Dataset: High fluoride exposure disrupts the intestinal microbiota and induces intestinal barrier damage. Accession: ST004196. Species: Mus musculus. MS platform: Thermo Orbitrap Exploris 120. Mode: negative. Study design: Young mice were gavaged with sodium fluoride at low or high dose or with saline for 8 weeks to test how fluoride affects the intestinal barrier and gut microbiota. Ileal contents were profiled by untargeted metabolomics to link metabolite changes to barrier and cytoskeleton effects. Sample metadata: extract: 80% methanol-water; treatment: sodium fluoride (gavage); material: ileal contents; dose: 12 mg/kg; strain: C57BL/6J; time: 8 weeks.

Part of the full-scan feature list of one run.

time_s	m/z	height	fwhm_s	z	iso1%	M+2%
437	194.9055	4.0e5	5	-	-	-
437	614.4905	3.9e5	3	-	-	-
437	114.9338	3.1e6	5	-	-	-
437	165.0189	9.6e5	3	-	-	-
437	714.5067	8.3e5	7	-	-	-
437	890.6913	7.9e5	5	1	60	-
437	728.6397	6.3e5	4	1	36	-
437	700.6065	6.3e5	3	1	46	-
437	545.2928	5.0e5	4	1	28	-
437	716.5944	4.7e5	4	-	-	-
437	718.6103	4.6e5	4	1	46	34
437	616.4617	4.5e5	6	1	56	-
437	606.5123	4.3e5	4	1	52	-
437	661.4674	4.0e5	4	-	-	-
438	100.9290	1.3e6	3	-	-	-
438	215.0323	5.6e5	4	-	-	-
438	837.5137	5.5e5	4	1	61	-
438	588.4669	5.3e5	4	1	42	-
438	476.2774	5.2e5	4	1	33	-
438	521.4929	4.6e5	9	1	49	-
438	574.4497	4.5e5	6	-	-	-
438	690.5782	4.3e5	3	1	40	37
438	232.9311	4.2e5	6	-	-	-
438	419.3286	4.2e5	4	1	32	32
438	469.2568	4.1e5	12	-	-	-
438	100.9589	3.9e5	2	-	-	-
438	133.9234	3.8e5	4	-	-	-
438	497.2902	3.8e5	11	-	-	-
438	738.5114	3.7e5	10	-	-	-
438	118.9266	1.7e6	6	-	-	-
438	635.4152	1.5e6	3	-	-	-
438	100.9368	1.3e6	5	-	-	-
438	594.3946	1.0e6	4	1	52	14
438	442.1652	8.1e5	5	1	41	-
438	479.2775	7.1e5	3	1	22	-
438	84.9385	6.6e5	6	-	-	-
438	385.3312	4.7e5	4	1	25	-
438	358.1614	4.6e5	3	-	-	-
438	557.2971	4.5e5	4	1	31	-
438	385.3585	4.4e5	14	-	-	-
438	605.2369	4.3e5	3	-	-	-
438	678.4388	4.2e5	4	-	-	-
438	100.9066	4.1e5	3	-	-	-
438	255.2325	4.0e5	3	-	-	-
438	283.1083	3.7e5	4	-	-	-
438	637.4303	7.3e5	4	1	31	-
438	715.5108	4.7e5	12	1	49	-
439	374.1310	1.6e6	4	1	31	42
439	100.9292	1.1e6	5	-	-	-
439	100.9402	4.3e5	4	-	-	-
439	384.1597	3.7e5	6	-	-	-
439	583.2550	2.2e6	5	1	44	9
439	328.9030	4.5e5	7	-	-	-
439	833.5170	4.4e5	12	-	-	-
439	607.4206	4.2e5	7	-	-	-
440	100.9389	6.4e5	6	-	-	-
441	216.8533	1.8e6	3	-	-	-
441	257.8559	7.7e5	3	-	-	-
442	403.1619	4.0e5	6	-	-	-
442	260.9157	1.0e6	3	-	-	-
442	262.9112	4.4e5	3	-	-	-
443	408.8459	1.2e6	3	-	-	-
443	410.8411	9.5e5	3	-	-	-
443	292.8533	5.4e5	5	-	-	-
443	551.0931	7.1e5	3	1	22	81
443	556.7767	5.5e5	2	-	-	-
443	136.8944	3.7e5	4	-	-	-
443	701.0189	3.7e5	2	1	32	65
443	330.8300	1.2e6	3	-	-	-
443	440.7820	8.2e5	5	1	18	79
443	130.9393	5.8e5	2	-	-	-
443	478.7598	4.1e5	3	-	-	-
443	482.7522	3.9e5	2	-	-	-
443	148.9387	1.4e6	3	-	-	-
443	104.9287	1.3e6	3	-	-	-
443	642.7078	7.3e5	2	1	21	39
443	196.9215	7.3e5	3	-	-	-
443	296.8690	7.2e5	2	-	-	-
443	480.7560	5.9e5	3	-	-	-
443	150.9341	5.8e5	3	-	-	-
443	334.8219	5.7e5	3	-	-	-
443	558.7719	5.7e5	3	1	13	53
443	786.6454	5.3e5	2	1	30	98
443	312.8643	4.2e5	2	-	-	-
444	638.7149	2.4e6	2	1	18	67
444	636.7190	1.6e6	2	1	16	-
444	494.7777	1.3e6	2	1	15	33
444	332.8258	1.3e6	3	-	-	-
444	516.7093	7.6e5	3	1	20	48
444	298.8644	5.5e5	3	-	-	-
444	610.7201	5.0e5	2	-	-	-
444	102.9333	3.1e6	3	-	-	-
444	626.2236	1.9e6	3	1	34	40
444	366.7834	1.5e6	3	1	15	71
444	337.8614	9.8e5	2	-	-	-
444	514.7132	5.9e5	3	-	-	-
444	150.9160	4.5e5	3	-	-	-
444	620.7423	3.9e5	1	-	-	-
444	485.7913	3.9e5	2	-	-	-
444	357.8486	3.9e5	3	-	-	-
444	322.8861	1.8e6	2	-	-	-
444	470.8164	8.5e5	2	-	-	-
444	472.8120	7.0e5	2	-	-	-
444	324.8817	6.4e5	2	-	-	-
444	189.9311	6.2e5	2	-	-	-
444	323.8719	6.1e5	3	-	-	-
444	370.7749	3.7e5	3	-	-	-
444	174.9557	2.1e6	2	-	-	-
444	174.8635	1.6e6	6	-	-	-
444	362.8742	1.4e6	5	1	24	7
444	480.3079	1.2e6	7	1	25	-
444	351.8664	7.0e5	4	1	19	45
445	218.8530	1.8e6	8	-	-	-
445	486.7885	1.4e6	2	1	24	-
445	176.8588	7.1e5	6	-	-	-
445	220.8486	6.7e5	6	1	15	22
445	384.1600	6.4e5	2	1	26	-
445	187.9414	5.9e5	5	-	-	-
445	496.2663	5.8e5	5	-	-	-
445	174.9257	5.3e5	4	-	-	-
445	599.3192	4.8e5	4	1	31	-
445	320.8856	4.3e5	3	-	-	-
445	507.2722	3.7e5	11	-	-	-
445	512.7135	3.7e5	2	-	-	-
445	129.9361	3.2e6	4	-	-	-
445	91.0035	2.5e6	4	-	-	-
445	484.7886	6.3e5	3	-	-	-
445	364.7829	4.6e5	7	1	22	-
445	85.9463	4.5e5	3	-	-	-
446	438.7834	1.3e6	4	1	20	-
446	624.2233	1.9e6	6	1	36	-
446	149.9942	5.6e5	31	-	-	-
446	221.0851	5.4e5	6	2	19	-
446	349.8660	4.8e5	4	-	-	-
446	121.9993	1.5e6	35	-	-	-
447	515.2863	4.0e5	6	-	-	-
448	466.7937	8.3e5	8	1	24	-
448	494.7885	1.1e6	7	1	23	-
448	235.8273	6.3e5	3	-	-	-
448	464.7083	5.2e5	5	-	-	-
448	219.8323	5.0e5	3	-	-	-
448	305.1240	1.3e6	11	-	-	-
448	201.8586	1.3e6	3	-	-	-
448	288.8581	1.3e6	6	1	10	-
448	244.8482	1.1e6	3	-	-	-
448	514.2836	1.0e6	6	-	-	-
448	161.9132	6.5e5	4	-	-	-
448	259.8550	4.0e5	5	-	-	-
448	416.7028	2.8e6	2	1	35	25
448	217.8536	2.7e6	3	-	-	-
448	234.8194	2.2e6	3	-	-	-
448	246.8634	1.7e6	6	-	-	-
448	314.7831	1.6e6	3	1	22	-
448	257.8559	1.2e6	6	-	-	-
448	299.7756	8.6e5	3	-	-	-
448	488.6330	6.3e5	2	1	45	34
448	198.8640	6.0e5	3	-	-	-
449	261.8504	3.2e6	6	-	-	-
449	214.8589	1.4e6	3	1	7	-
449	462.7079	9.1e5	5	-	-	-
449	236.8166	8.9e5	2	-	-	-
449	306.7491	8.3e5	3	1	25	37
449	434.7134	8.1e5	4	-	-	-
449	414.7081	7.1e5	2	1	23	-
449	287.7753	6.0e5	3	1	22	-
449	256.8458	5.8e5	3	1	29	-
449	235.8196	5.4e5	2	-	-	-
449	272.7878	4.2e5	3	-	-	-
449	341.7177	4.2e5	2	-	-	-
449	255.7903	4.1e5	3	1	30	23
449	390.7778	3.7e5	3	-	-	-
449	136.8914	1.1e6	5	-	-	-
449	433.7049	6.0e5	4	-	-	-
449	253.7933	5.9e5	3	-	-	-
449	297.7325	5.5e5	2	-	-	-
449	227.8999	4.8e5	3	-	-	-
449	135.8945	4.5e5	5	-	-	-
449	361.7750	4.5e5	3	-	-	-
449	295.7357	4.3e5	2	-	-	-
449	262.8504	4.1e5	6	-	-	-
449	241.7929	4.0e5	3	-	-	-
449	197.8076	1.7e6	2	-	-	-
449	195.8105	1.4e6	2	-	-	-
449	280.8243	1.4e6	5	1	15	30
449	199.8045	7.7e5	2	-	-	-
449	153.8683	5.8e5	4	-	-	-
449	236.8343	5.2e5	4	-	-	-
450	163.8970	1.9e6	7	-	-	-
450	119.9073	1.3e6	7	-	-	-
450	407.7802	8.4e5	6	1	20	-
450	165.8941	6.2e5	8	-	-	-
450	436.7833	4.9e5	7	-	-	-
450	121.9043	3.9e5	7	-	-	-
450	288.6189	7.6e5	8	2	30	-
450	334.8626	4.7e5	9	-	-	-
450	305.6256	4.7e5	10	-	-	-
450	362.7827	5.8e5	7	-	-	-
452	295.6086	4.2e5	7	-	-	-
452	297.6148	4.1e5	8	2	39	-
452	188.9327	6.2e5	15	-	-	-
452	482.7883	6.0e5	8	1	30	-
452	656.7135	5.3e5	7	-	-	-
454	511.7915	6.5e5	8	-	-	-
454	180.8993	9.5e5	17	-	-	-
454	102.9485	8.2e5	16	-	-	-
454	453.7854	6.0e5	16	1	15	35
454	308.8640	4.8e5	11	-	-	-
454	326.8292	7.1e5	12	-	-	-
456	132.8676	6.6e5	8	-	-	-
457	134.8649	4.5e5	8	-	-	-
457	206.9723	5.5e5	16	-	-	-
459	187.8607	4.3e5	10	-	-	-
459	75.0086	1.0e6	18	-	-	-
463	125.8729	1.2e6	16	-	-	-
466	96.9599	1.0e6	8	-	-	-
467	75.0086	1.2e6	7	-	-	-
472	145.9305	2.6e6	15	-	-	-
472	89.0242	2.6e6	23	-	-	-
472	96.9599	1.4e6	3	-	-	-
472	75.0086	1.2e6	3	-	-	-
474	96.9599	1.4e6	5	-	-	-
474	89.0242	2.6e6	3	-	-	-
475	75.0086	1.2e6	2	-	-	-
476	75.0086	1.3e6	2	1	3	-
478	89.0242	2.7e6	1	-	-	-
